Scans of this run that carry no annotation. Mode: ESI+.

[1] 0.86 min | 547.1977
peak_list <- data.frame(Mz = c(233.077, 234.083, 337.102, 338.105, 339.113),
  height = c(142, 21, 999, 271, 25))

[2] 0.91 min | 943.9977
peak_list <- data.frame(Mz = c(150.944, 325.154, 337.067, 337.110, 340.931, 351.209, 364.974, 424.487, 500.899, 635.202, 635.336, 677.934, 677.984, 689.194, 735.141, 773.020, 928.049, 928.406),
  height = c(835, 999, 802, 671, 590, 606, 623, 770, 671, 459, 671, 557, 508, 573, 475, 590, 639, 557))

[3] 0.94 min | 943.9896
peak_list <- data.frame(Mz = c(295.255, 321.211, 365.128, 424.484, 424.964, 428.936, 441.475, 607.786, 663.328, 664.173, 677.982, 678.947, 694.277, 699.933, 781.568, 919.955, 940.547, 943.981),
  height = c(68, 67, 60, 96, 114, 63, 84, 96, 60, 71, 65, 65, 76, 62, 59, 65, 60, 999))

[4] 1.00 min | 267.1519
peak_list <- data.frame(Mz = c(105.028, 151.147, 153.077, 173.089, 178.056, 179.016, 205.928, 209.118, 229.009, 247.042, 256.959, 265.114, 265.173),
  height = c(829, 648, 617, 500, 308, 999, 510, 489, 500, 500, 436, 425, 383))

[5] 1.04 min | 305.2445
peak_list <- data.frame(Mz = c(89.025, 145.089, 146.090, 163.098, 202.158, 212.990, 243.051, 267.051, 270.191, 283.017, 285.060, 289.152, 302.771, 303.234),
  height = c(999, 677, 419, 548, 516, 387, 371, 435, 435, 620, 282, 411, 137, 524))

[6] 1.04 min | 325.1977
peak_list <- data.frame(Mz = c(139.015, 167.182, 215.021, 255.040, 265.242, 267.092, 267.127, 280.933, 282.086, 283.309, 285.045, 285.264, 306.177, 323.153),
  height = c(822, 287, 397, 589, 493, 630, 479, 493, 835, 233, 534, 534, 999, 356))

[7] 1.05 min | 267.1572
peak_list <- data.frame(Mz = c(107.075, 155.106, 181.085, 205.092, 209.022, 245.042, 249.138, 251.096, 253.030, 265.087, 265.214, 265.260, 267.154),
  height = c(21, 99, 99, 102, 51, 125, 82, 72, 76, 123, 91, 89, 999))

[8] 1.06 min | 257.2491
peak_list <- data.frame(Mz = c(103.060, 105.034, 163.027, 163.045, 163.064, 164.081, 173.136, 191.103, 239.113, 240.177, 240.206, 241.127, 247.081, 252.781, 257.247),
  height = c(71, 156, 308, 281, 482, 290, 178, 250, 210, 250, 223, 219, 170, 58, 999))

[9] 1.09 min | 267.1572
peak_list <- data.frame(Mz = c(125.061, 160.991, 163.138, 205.192, 225.152, 249.105, 251.198, 265.144, 265.187, 267.158),
  height = c(200, 119, 108, 153, 187, 111, 129, 195, 47, 999))

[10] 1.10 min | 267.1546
peak_list <- data.frame(Mz = c(81.070, 115.849, 125.063, 167.030, 196.103, 215.030, 244.985, 265.215, 267.153),
  height = c(160, 62, 142, 191, 132, 111, 191, 139, 999))

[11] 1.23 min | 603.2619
peak_list <- data.frame(Mz = c(232.035, 243.079, 261.085, 261.112, 262.112, 289.124, 325.177, 337.115, 339.224, 343.122, 357.123, 357.216, 365.140, 366.029, 366.120, 367.113, 367.142),
  height = c(116, 89, 112, 376, 116, 81, 87, 249, 195, 87, 46, 185, 999, 108, 189, 77, 158))

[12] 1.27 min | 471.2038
peak_list <- data.frame(Mz = c(158.077, 233.071, 259.095, 261.050, 261.108, 262.117, 267.151, 337.105, 343.149, 413.235, 431.103, 449.167, 467.003),
  height = c(278, 949, 224, 303, 999, 388, 159, 194, 164, 179, 184, 134, 184))

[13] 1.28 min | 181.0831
peak_list <- data.frame(Mz = c(105.029, 131.975, 141.035, 141.958, 151.119, 159.907, 159.965, 173.042, 177.980, 181.081),
  height = c(646, 161, 308, 262, 182, 267, 494, 242, 192, 999))

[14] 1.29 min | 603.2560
peak_list <- data.frame(Mz = c(92.049, 139.071, 261.095, 265.126, 283.166, 320.222, 337.036, 337.103, 365.017, 365.132, 366.137, 371.078, 408.066, 409.059, 428.106, 554.001, 565.101, 601.153),
  height = c(62, 58, 161, 82, 63, 50, 70, 149, 96, 999, 326, 50, 50, 57, 52, 54, 50, 64))

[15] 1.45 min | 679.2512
peak_list <- data.frame(Mz = c(337.104, 338.104, 339.114, 365.135, 366.136, 367.130, 367.154),
  height = c(452, 53, 23, 999, 134, 58, 56))

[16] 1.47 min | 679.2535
peak_list <- data.frame(Mz = c(337.004, 337.103, 338.077, 338.107, 339.109, 365.133, 366.138),
  height = c(20, 632, 41, 147, 22, 999, 229))

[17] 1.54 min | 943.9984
peak_list <- data.frame(Mz = c(253.096, 299.930, 381.252, 397.911, 459.691, 509.874, 565.226, 594.056, 599.027, 630.979, 632.134, 642.927, 663.355, 789.956, 901.834, 901.971, 903.955, 943.991),
  height = c(97, 55, 69, 71, 47, 73, 63, 87, 49, 73, 57, 55, 61, 85, 77, 32, 97, 999))

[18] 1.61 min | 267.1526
peak_list <- data.frame(Mz = c(95.089, 159.033, 202.990, 207.068, 245.038, 249.156, 267.155),
  height = c(126, 118, 89, 142, 130, 73, 999))

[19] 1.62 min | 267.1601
peak_list <- data.frame(Mz = c(95.080, 180.943, 205.176, 240.008, 249.149, 250.101, 251.198, 265.239),
  height = c(343, 640, 281, 702, 921, 999, 593, 562))

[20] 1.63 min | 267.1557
peak_list <- data.frame(Mz = c(81.063, 105.041, 149.059, 197.010, 199.166, 209.116, 225.147, 235.078, 239.055, 245.047, 249.003, 250.213, 251.159, 265.191),
  height = c(451, 903, 547, 848, 602, 520, 629, 547, 752, 999, 643, 233, 684, 246))

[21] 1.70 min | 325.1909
peak_list <- data.frame(Mz = c(105.034, 151.154, 160.963, 163.146, 227.057, 227.156, 227.202, 228.157, 229.024, 238.994, 248.221, 283.031, 283.189, 283.262, 285.280, 300.887, 304.042, 325.196),
  height = c(150, 87, 93, 89, 101, 89, 91, 70, 103, 80, 89, 93, 120, 213, 97, 110, 91, 999))

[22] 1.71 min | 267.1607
peak_list <- data.frame(Mz = c(105.029, 207.134, 215.023, 221.040, 231.088, 243.073, 245.042, 257.253, 261.062, 265.147, 267.157),
  height = c(92, 131, 155, 126, 123, 87, 126, 167, 80, 73, 999))

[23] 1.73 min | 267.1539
peak_list <- data.frame(Mz = c(95.077, 129.971, 130.040, 177.170, 204.158, 263.089, 265.175, 267.155),
  height = c(335, 54, 74, 108, 335, 79, 162, 999))

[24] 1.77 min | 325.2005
peak_list <- data.frame(Mz = c(105.037, 135.116, 149.061, 167.145, 171.136, 247.191, 249.021, 266.244, 267.017, 267.060, 269.090, 285.295, 293.168, 294.081, 295.879, 309.166, 325.203),
  height = c(70, 82, 107, 33, 113, 33, 87, 68, 74, 82, 45, 103, 107, 130, 60, 105, 999))

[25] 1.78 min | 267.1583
peak_list <- data.frame(Mz = c(233.071, 234.128, 249.139, 265.148, 267.155),
  height = c(142, 115, 169, 188, 999))

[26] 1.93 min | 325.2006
peak_list <- data.frame(Mz = c(182.122, 212.975, 223.058, 265.254, 279.105, 283.265, 285.142, 308.138, 320.920),
  height = c(551, 586, 999, 568, 827, 413, 827, 913, 895))

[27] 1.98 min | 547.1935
peak_list <- data.frame(Mz = c(233.081, 234.079, 337.007, 337.103, 338.109, 339.109),
  height = c(120, 34, 30, 999, 228, 27))

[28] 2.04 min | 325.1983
peak_list <- data.frame(Mz = c(163.076, 211.994, 215.011, 247.251, 259.085, 266.263, 284.249, 284.289, 285.288, 295.085, 304.034, 323.079, 323.184),
  height = c(944, 629, 870, 740, 999, 481, 833, 870, 740, 944, 592, 888, 888))

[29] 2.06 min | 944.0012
peak_list <- data.frame(Mz = c(282.883, 337.113, 407.043, 518.972, 526.988, 563.922, 566.828, 635.325, 663.352, 665.370, 672.694, 704.000, 720.202, 735.028, 790.992, 885.958, 901.935, 943.990),
  height = c(82, 59, 55, 71, 42, 69, 66, 46, 125, 67, 46, 83, 42, 64, 53, 59, 56, 999))

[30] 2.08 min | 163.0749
peak_list <- data.frame(Mz = c(89.032, 105.035, 105.070, 118.074, 139.982),
  height = c(690, 999, 450, 605, 760))

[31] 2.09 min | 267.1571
peak_list <- data.frame(Mz = c(123.117, 127.107, 169.122, 179.051, 198.964, 215.014, 226.993, 231.146, 249.021, 249.104, 249.188, 251.130, 265.253, 267.157),
  height = c(138, 214, 170, 267, 198, 73, 150, 235, 133, 210, 158, 138, 396, 999))

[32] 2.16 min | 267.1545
peak_list <- data.frame(Mz = c(167.808, 183.988, 184.074, 249.143, 265.246),
  height = c(132, 330, 330, 188, 999))

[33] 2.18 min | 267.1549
peak_list <- data.frame(Mz = c(85.104, 107.075, 181.057, 191.177, 233.190, 251.189),
  height = c(906, 999, 172, 702, 250, 546))

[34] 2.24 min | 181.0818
peak_list <- data.frame(Mz = c(105.031, 157.981, 159.952, 159.971, 165.089, 177.976, 181.084),
  height = c(343, 275, 461, 944, 254, 207, 999))

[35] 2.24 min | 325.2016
peak_list <- data.frame(Mz = c(163.080, 168.090, 179.111, 219.135, 247.246, 265.248, 267.155, 273.039, 283.266, 285.278, 293.164, 304.161, 305.911, 307.184, 311.037, 314.094, 325.199),
  height = c(152, 189, 175, 106, 117, 169, 117, 163, 146, 129, 109, 40, 117, 89, 109, 180, 999))

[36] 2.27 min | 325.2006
peak_list <- data.frame(Mz = c(113.090, 124.112, 177.115, 223.196, 247.013, 247.227, 265.176, 265.232, 276.157, 283.260, 323.075, 323.148, 325.198),
  height = c(173, 205, 142, 114, 128, 146, 128, 177, 194, 160, 156, 45, 999))

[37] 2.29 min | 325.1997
peak_list <- data.frame(Mz = c(105.039, 111.094, 136.976, 155.179, 197.010, 223.210, 227.168, 243.065, 248.232, 283.247, 285.286, 295.073, 303.078, 303.150, 309.209),
  height = c(298, 595, 557, 279, 413, 519, 423, 288, 500, 999, 567, 615, 538, 307, 548))

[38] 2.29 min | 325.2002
peak_list <- data.frame(Mz = c(97.102, 105.038, 143.109, 150.064, 165.089, 167.145, 185.155, 209.059, 215.027, 237.108, 247.227, 265.261, 267.125, 269.068, 283.274, 313.028, 317.080, 323.152),
  height = c(657, 684, 588, 780, 602, 520, 862, 506, 725, 479, 465, 766, 917, 999, 725, 588, 889, 629))

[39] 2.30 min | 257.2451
peak_list <- data.frame(Mz = c(88.050, 117.086, 123.040, 163.034, 163.079, 210.173, 224.183, 233.052, 237.061, 239.135, 239.168, 247.039, 247.084, 257.248),
  height = c(205, 142, 123, 159, 298, 112, 107, 137, 142, 189, 205, 96, 137, 999))

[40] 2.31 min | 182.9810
peak_list <- data.frame(Mz = c(95.090, 113.969, 125.026, 132.980, 141.952, 147.079, 159.966, 165.096, 167.098, 167.140, 180.859),
  height = c(225, 336, 345, 159, 177, 270, 999, 203, 217, 128, 62))

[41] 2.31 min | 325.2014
peak_list <- data.frame(Mz = c(85.068, 226.051, 247.242, 265.272, 266.245, 267.053, 267.271, 268.039, 274.049, 275.296, 285.054, 285.091, 295.181, 323.140, 325.203),
  height = c(308, 138, 227, 241, 263, 152, 161, 285, 178, 116, 187, 241, 192, 223, 999))

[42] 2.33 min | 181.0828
peak_list <- data.frame(Mz = c(105.039, 137.089, 139.022, 141.952, 147.090, 157.976, 159.972, 165.066, 171.971, 175.990, 177.971, 181.082),
  height = c(159, 138, 205, 135, 159, 177, 358, 166, 184, 251, 142, 999))

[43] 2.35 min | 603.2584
peak_list <- data.frame(Mz = c(213.025, 230.199, 261.059, 261.114, 262.066, 277.098, 289.107, 337.111, 339.215, 358.245, 365.074, 365.133, 366.113, 366.133, 367.136, 397.157, 408.036, 409.067),
  height = c(70, 54, 69, 185, 56, 55, 55, 137, 103, 54, 72, 999, 182, 155, 45, 54, 54, 59))

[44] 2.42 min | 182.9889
peak_list <- data.frame(Mz = c(97.973, 105.068, 113.961, 125.960, 131.960, 145.002, 154.956, 159.971, 160.978, 161.197, 177.985, 178.970),
  height = c(137, 204, 82, 58, 213, 137, 114, 999, 82, 73, 184, 102))

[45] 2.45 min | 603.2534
peak_list <- data.frame(Mz = c(233.094, 259.098, 261.029, 261.109, 309.028, 321.906, 337.014, 337.104, 337.200, 338.105, 364.899, 365.134, 366.081, 366.142, 381.183, 408.080, 411.938, 431.078),
  height = c(69, 53, 78, 378, 49, 53, 81, 117, 54, 96, 56, 999, 60, 151, 56, 71, 66, 61))

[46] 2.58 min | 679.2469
peak_list <- data.frame(Mz = c(337.039, 337.105, 338.102, 365.023, 365.135, 366.139, 367.140),
  height = c(56, 516, 105, 22, 999, 165, 21))

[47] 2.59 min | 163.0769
peak_list <- data.frame(Mz = c(80.484, 105.031, 163.073),
  height = c(68, 226, 999))

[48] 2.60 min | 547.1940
peak_list <- data.frame(Mz = c(233.077, 337.104, 338.108, 339.117),
  height = c(115, 999, 151, 20))

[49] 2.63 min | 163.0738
peak_list <- data.frame(Mz = c(105.034, 119.086, 139.989),
  height = c(999, 500, 771))

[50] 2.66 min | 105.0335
peak_list <- data.frame(Mz = c(104.072, 104.988, 105.033),
  height = c(140, 200, 999))

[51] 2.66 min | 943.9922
peak_list <- data.frame(Mz = c(319.868, 375.299, 435.047, 480.492, 559.248, 573.670, 603.046, 609.037, 633.059, 633.310, 635.295, 663.350, 677.924, 733.204, 790.152, 902.015, 940.835, 943.996),
  height = c(59, 84, 61, 71, 42, 38, 80, 63, 51, 45, 45, 49, 38, 73, 75, 47, 58, 999))

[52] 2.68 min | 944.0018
peak_list <- data.frame(Mz = c(134.026, 337.101, 342.897, 365.162, 377.892, 394.059, 424.450, 497.027, 590.246, 636.365, 657.993, 662.187, 760.865, 769.971, 789.985, 795.264, 941.221, 943.991),
  height = c(70, 129, 98, 70, 65, 59, 90, 77, 56, 71, 72, 61, 55, 56, 72, 77, 68, 999))

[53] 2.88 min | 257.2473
peak_list <- data.frame(Mz = c(105.035, 131.107, 163.081, 167.146, 178.096, 183.106, 215.044, 220.115, 229.072, 231.038, 233.063, 238.183, 238.222, 239.130, 240.138, 240.181),
  height = c(792, 574, 654, 482, 631, 723, 322, 459, 930, 666, 425, 643, 781, 999, 356, 367))

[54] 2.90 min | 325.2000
peak_list <- data.frame(Mz = c(127.151, 157.080, 163.139, 171.131, 181.074, 215.016, 261.036, 265.252, 277.034, 283.265, 284.275, 289.211, 300.095, 303.002, 303.033, 307.156, 317.100, 323.142),
  height = c(475, 600, 662, 649, 487, 462, 437, 999, 862, 450, 662, 649, 537, 624, 699, 587, 537, 637))

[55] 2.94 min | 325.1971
peak_list <- data.frame(Mz = c(93.066, 105.032, 125.092, 135.065, 152.977, 165.168, 171.139, 256.268, 266.239, 283.266, 285.217, 325.197),
  height = c(174, 249, 46, 203, 228, 192, 171, 185, 110, 139, 117, 999))

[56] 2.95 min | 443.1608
peak_list <- data.frame(Mz = c(231.043, 233.077, 234.077, 235.047, 235.081, 257.064, 261.069, 339.071, 344.138, 371.127, 395.201, 410.173, 425.392, 441.292),
  height = c(48, 999, 63, 82, 78, 109, 107, 92, 63, 89, 46, 55, 68, 51))

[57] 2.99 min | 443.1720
peak_list <- data.frame(Mz = c(171.129, 179.047, 230.783, 232.987, 233.049, 233.079, 234.094, 235.095, 258.924, 277.043, 311.044, 333.060, 333.114, 343.165, 351.277, 400.076, 418.101, 441.301),
  height = c(83, 58, 37, 107, 114, 999, 82, 93, 49, 58, 61, 56, 63, 58, 65, 76, 73, 83))

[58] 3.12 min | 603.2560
peak_list <- data.frame(Mz = c(179.145, 261.114, 265.172, 291.049, 337.063, 337.109, 339.139, 340.219, 357.173, 365.064, 365.132, 366.130, 367.148, 371.201, 407.073, 409.036, 410.084, 563.047),
  height = c(65, 117, 70, 70, 81, 79, 76, 60, 52, 76, 999, 349, 141, 55, 55, 86, 53, 65))

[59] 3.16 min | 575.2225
peak_list <- data.frame(Mz = c(233.045, 233.071, 249.038, 252.914, 261.112, 262.111, 263.119, 337.100, 338.074, 338.105, 339.094, 346.378, 365.060, 365.134, 366.138, 367.117, 367.137, 541.173),
  height = c(32, 48, 34, 28, 379, 54, 50, 781, 59, 101, 28, 27, 66, 999, 150, 51, 46, 27))

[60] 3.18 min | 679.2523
peak_list <- data.frame(Mz = c(337.102, 338.106, 365.134, 366.140, 367.144),
  height = c(482, 88, 999, 234, 34))

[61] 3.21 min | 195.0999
peak_list <- data.frame(Mz = c(194.096, 194.116, 195.101, 195.164),
  height = c(118, 226, 999, 175))

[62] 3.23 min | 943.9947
peak_list <- data.frame(Mz = c(233.077, 321.929, 322.202, 337.112, 365.156, 365.210, 442.445, 493.076, 547.960, 573.109, 625.771, 656.152, 657.970, 658.919, 663.345, 663.388, 941.509, 944.004),
  height = c(76, 95, 119, 143, 63, 95, 145, 132, 78, 89, 134, 71, 78, 65, 89, 82, 104, 999))

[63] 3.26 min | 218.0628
peak_list <- data.frame(Mz = c(105.034, 165.999, 196.899, 197.008, 200.930, 214.993, 215.031),
  height = c(999, 284, 108, 252, 221, 162, 306))

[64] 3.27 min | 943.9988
peak_list <- data.frame(Mz = c(267.061, 337.087, 365.115, 369.823, 420.927, 436.917, 483.823, 521.134, 545.952, 567.224, 631.029, 657.917, 663.434, 778.965, 826.366, 885.368, 907.397, 943.989),
  height = c(121, 73, 34, 34, 49, 66, 65, 51, 89, 49, 27, 44, 68, 32, 34, 53, 39, 999))

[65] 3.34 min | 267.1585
peak_list <- data.frame(Mz = c(75.039, 90.979, 105.037, 151.108, 181.100, 195.070, 249.223),
  height = c(633, 595, 759, 961, 999, 316, 379))

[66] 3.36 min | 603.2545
peak_list <- data.frame(Mz = c(159.076, 234.973, 260.098, 261.069, 261.107, 262.107, 292.148, 336.954, 337.100, 339.224, 365.067, 365.127, 366.103, 366.140, 367.098, 391.039, 409.008, 582.948),
  height = c(82, 99, 75, 90, 636, 179, 111, 97, 212, 226, 75, 999, 203, 482, 161, 106, 84, 93))

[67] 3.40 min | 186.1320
peak_list <- data.frame(Mz = c(95.069, 123.077, 126.132, 163.115, 163.930, 164.117, 180.030, 181.042, 181.128, 181.924),
  height = c(121, 146, 247, 999, 92, 242, 217, 175, 167, 230))

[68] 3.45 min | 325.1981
peak_list <- data.frame(Mz = c(86.104, 137.133, 143.106, 195.938, 207.131, 227.212, 247.231, 251.027, 265.236, 265.259, 269.145, 283.254, 285.065, 287.145, 295.086, 323.053, 323.144, 325.196),
  height = c(128, 107, 184, 123, 101, 112, 107, 115, 123, 149, 189, 109, 170, 189, 101, 120, 123, 999))

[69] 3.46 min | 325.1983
peak_list <- data.frame(Mz = c(112.995, 137.129, 165.095, 199.180, 209.190, 218.978, 223.223, 237.067, 243.053, 252.208, 261.047, 272.085, 274.975, 283.210, 286.268, 287.156, 319.149, 323.095),
  height = c(952, 843, 562, 890, 562, 983, 780, 656, 500, 734, 703, 952, 640, 577, 515, 999, 734, 500))

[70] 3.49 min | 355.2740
peak_list <- data.frame(Mz = c(164.988, 220.931, 222.046, 235.090, 283.085, 295.318, 303.185, 311.059, 311.087, 319.124, 331.048, 353.092, 353.231),
  height = c(741, 274, 354, 790, 935, 806, 628, 773, 467, 918, 999, 483, 532))

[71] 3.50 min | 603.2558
peak_list <- data.frame(Mz = c(237.947, 261.108, 285.074, 327.222, 329.194, 337.102, 338.119, 339.192, 355.218, 365.133, 366.137, 407.044, 409.058, 411.029, 460.020, 514.169, 581.259, 598.810),
  height = c(88, 389, 75, 77, 82, 318, 108, 91, 95, 999, 411, 77, 110, 91, 77, 97, 90, 108))

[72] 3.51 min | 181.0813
peak_list <- data.frame(Mz = c(88.953, 112.989, 148.975, 157.944, 159.901, 159.952, 181.085),
  height = c(102, 176, 194, 136, 77, 133, 999))

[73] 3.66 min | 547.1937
peak_list <- data.frame(Mz = c(233.076, 337.102, 338.107, 339.098),
  height = c(143, 999, 229, 43))

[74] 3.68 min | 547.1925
peak_list <- data.frame(Mz = c(233.072, 234.079, 337.019, 337.103, 338.106, 339.119),
  height = c(105, 31, 37, 999, 260, 28))

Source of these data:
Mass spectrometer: maXis
Run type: blank
Method: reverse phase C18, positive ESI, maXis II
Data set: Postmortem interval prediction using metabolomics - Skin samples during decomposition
